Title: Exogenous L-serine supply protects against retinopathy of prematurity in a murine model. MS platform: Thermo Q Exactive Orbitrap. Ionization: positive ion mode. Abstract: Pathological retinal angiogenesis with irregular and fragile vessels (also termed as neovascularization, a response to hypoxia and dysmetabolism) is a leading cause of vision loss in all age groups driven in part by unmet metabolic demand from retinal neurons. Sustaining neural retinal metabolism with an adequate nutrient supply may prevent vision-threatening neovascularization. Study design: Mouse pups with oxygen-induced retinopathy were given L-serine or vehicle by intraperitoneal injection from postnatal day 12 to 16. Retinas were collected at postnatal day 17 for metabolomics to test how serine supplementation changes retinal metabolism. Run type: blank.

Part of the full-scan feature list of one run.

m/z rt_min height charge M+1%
224.957 5.56 7.4e3 - -
433.330 5.56 6.8e3 - -
129.054 5.56 6.8e3 - -
292.074 5.56 6.4e3 - -
272.942 5.56 6.0e3 - -
314.180 5.56 5.5e3 - -
141.077 5.58 4.3e4 - -
134.071 5.58 4.3e4 - -
193.108 5.58 4.3e4 - -
170.092 5.58 3.9e4 - -
165.113 5.58 3.5e4 - -
115.087 5.58 3.3e4 - -
141.065 5.58 3.2e4 - -
148.086 5.58 3.1e4 - -
168.112 5.58 3.1e4 - -
96.056 5.58 3.0e4 - -
131.081 5.58 2.9e4 - -
127.050 5.58 2.7e4 - -
111.067 5.58 2.6e4 - -
138.102 5.58 2.6e4 - -
195.087 5.58 2.6e4 - -
135.066 5.58 2.6e4 - -
187.003 5.58 2.5e4 - -
139.086 5.58 2.5e4 - -
129.066 5.58 2.5e4 - -
150.066 5.58 2.5e4 - -
164.081 5.58 2.4e4 - -
128.045 5.58 2.0e4 - -
120.056 5.58 2.0e4 - -
155.081 5.58 2.0e4 - -
184.107 5.58 1.9e4 - -
127.061 5.58 1.9e4 - -
151.061 5.58 1.8e4 - -
115.050 5.58 1.8e4 - -
150.077 5.58 1.6e4 - -
138.055 5.58 1.4e4 - -
153.065 5.58 9.6e3 - -
151.086 5.58 9.1e3 - -
100.646 5.58 5.8e3 - -
78.358 5.60 7.9e3 - -
355.933 5.60 6.5e3 - -
170.117 5.62 3.2e4 - -
259.189 5.62 6.3e3 - -
159.112 5.64 3.0e4 - -
123.117 5.64 6.6e3 - -
276.179 5.64 6.6e3 - -
239.174 5.67 3.9e4 - -
146.947 5.67 2.1e4 - -
131.118 5.67 1.3e4 - -
420.317 5.67 8.7e3 - -
384.930 5.67 7.3e3 - -
131.070 5.67 7.2e3 - -
95.049 5.67 6.6e3 - -
149.082 5.69 9.6e3 - -
122.057 5.69 7.3e3 - -
88.459 5.69 6.0e3 - -
242.283 5.69 5.6e3 - -
258.975 5.73 7.8e3 - -
236.909 5.73 6.4e3 - -
342.974 5.75 6.8e3 - -
137.096 5.75 6.8e3 - -
140.070 5.75 6.5e3 - -
221.858 5.75 6.1e3 - -
112.076 5.78 1.8e4 - -
279.231 5.78 7.6e3 - -
259.117 5.78 6.4e3 - -
238.913 5.78 6.1e3 - -
292.070 5.78 5.8e3 - -
447.345 5.80 9.9e3 - -
318.937 5.80 8.5e3 - -
350.075 5.80 6.5e3 - -
433.330 5.80 6.0e3 - -
298.920 5.80 5.8e3 - -
320.242 5.80 5.6e3 - -
210.078 5.82 1.3e4 - -
150.054 5.84 6.6e3 - -
231.065 5.84 6.2e3 - -
159.047 5.84 5.5e3 - -
172.152 5.86 2.8e4 - -
356.290 5.86 1.3e4 - -
241.012 5.86 8.1e3 - -
234.911 5.86 7.7e3 - -
157.085 5.86 6.9e3 - -
664.455 5.86 6.4e3 - -
274.930 5.86 6.2e3 - -
198.184 5.86 6.0e3 - -
395.918 5.86 6.0e3 - -
130.050 5.86 5.6e3 - -
351.070 5.88 6.5e3 - -
163.122 5.88 6.3e3 - -
251.046 5.88 6.2e3 - -
274.273 5.88 5.6e3 - -
680.478 5.88 5.5e3 - -
156.063 5.91 6.8e3 - -
85.051 5.93 1.6e4 - -
253.127 5.93 1.1e4 - -
187.998 5.93 8.5e3 - -
121.101 5.93 6.2e3 - -
115.050 5.93 5.7e3 - -
145.097 5.97 6.4e3 - -
228.195 5.99 5.9e3 - -
99.044 6.02 6.1e3 - -
179.106 6.02 5.5e3 - -
241.104 6.04 4.0e4 - -
144.951 6.04 3.9e4 - -
165.090 6.04 1.1e4 - -
74.109 6.04 7.0e3 - -
252.996 6.04 6.4e3 - -
282.051 6.04 5.9e3 - -
153.065 6.08 5.5e3 - -
200.127 6.10 8.1e3 - -
235.168 6.10 7.5e3 - -
308.026 6.10 6.1e3 - -
172.169 6.13 6.5e3 - -
316.283 6.13 6.4e3 - -
145.013 6.15 4.2e4 - -
209.101 6.15 1.6e4 - -
112.039 6.15 1.1e4 - -
350.077 6.15 7.1e3 - -
125.059 6.17 5.5e3 - -
121.015 6.19 5.7e3 - -
138.066 6.21 4.4e4 - -
144.950 6.21 4.3e4 - -
89.035 6.21 4.1e4 - -
156.076 6.21 4.0e4 - -
170.092 6.21 3.3e4 - -
145.097 6.21 3.2e4 - -
123.066 6.21 3.0e4 - -
99.067 6.21 3.0e4 - -
153.076 6.21 2.9e4 - -
167.092 6.21 2.8e4 - -
114.055 6.21 2.4e4 - -
143.081 6.21 2.1e4 - -
129.102 6.21 2.1e4 - -
146.948 6.21 1.9e4 - -
184.107 6.21 1.9e4 - -
149.082 6.21 1.9e4 - -
133.061 6.21 1.9e4 - -
127.061 6.21 1.5e4 - -
74.085 6.21 1.5e4 - -
147.076 6.21 1.4e4 - -
150.102 6.21 9.5e3 - -
78.358 6.21 8.0e3 - -
84.680 6.21 7.6e3 - -
150.077 6.21 7.1e3 - -
273.039 6.24 1.1e4 - -
318.937 6.24 7.3e3 - -
323.162 6.24 6.5e3 - -
118.066 6.26 2.1e4 - -
183.076 6.26 8.8e3 - -
121.101 6.26 8.3e3 - -
279.011 6.26 5.5e3 - -
145.013 6.28 4.2e4 - -
247.165 6.28 1.0e4 - -
124.112 6.28 7.6e3 - -
200.073 6.28 5.9e3 - -
396.915 6.30 2.1e4 - -
182.080 6.30 1.0e4 - -
180.101 6.30 8.9e3 - -
420.951 6.30 7.2e3 - -
209.153 6.30 6.7e3 - -
231.065 6.30 6.7e3 - -
365.047 6.32 1.3e4 - -
138.127 6.32 1.1e4 - -
229.154 6.32 8.5e3 - -
343.130 6.32 7.2e3 - -
342.974 6.32 7.0e3 - -
219.133 6.32 6.9e3 - -
174.112 6.35 8.9e3 - -
224.044 6.35 6.9e3 - -
123.117 6.35 6.5e3 - -
127.123 6.35 6.1e3 - -
515.412 6.35 5.7e3 - -
190.126 6.37 1.4e4 - -
247.108 6.37 5.5e3 - -
262.164 6.39 9.0e3 - -
84.680 6.39 6.4e3 - -
182.117 6.39 5.9e3 - -
144.138 6.39 5.8e3 - -
316.283 6.39 5.7e3 - -
114.069 6.41 7.1e3 - -
147.977 6.43 1.6e4 - -
345.096 6.43 9.0e3 - -
276.107 6.43 8.4e3 - -
187.143 6.43 6.6e3 - -
203.091 6.43 6.3e3 - -
421.334 6.43 6.0e3 - -
308.026 6.43 5.5e3 - -
219.898 6.46 1.8e4 - -
352.908 6.46 8.0e3 - -
144.950 6.48 4.3e4 - -
146.947 6.48 2.0e4 - -
88.459 6.48 6.7e3 - -
258.269 6.48 6.4e3 - -
84.680 6.48 6.1e3 - -
69.893 6.48 5.9e3 - -
243.083 6.50 1.6e4 - -
388.341 6.50 8.4e3 - -
177.127 6.50 7.6e3 - -
175.118 6.50 6.1e3 - -
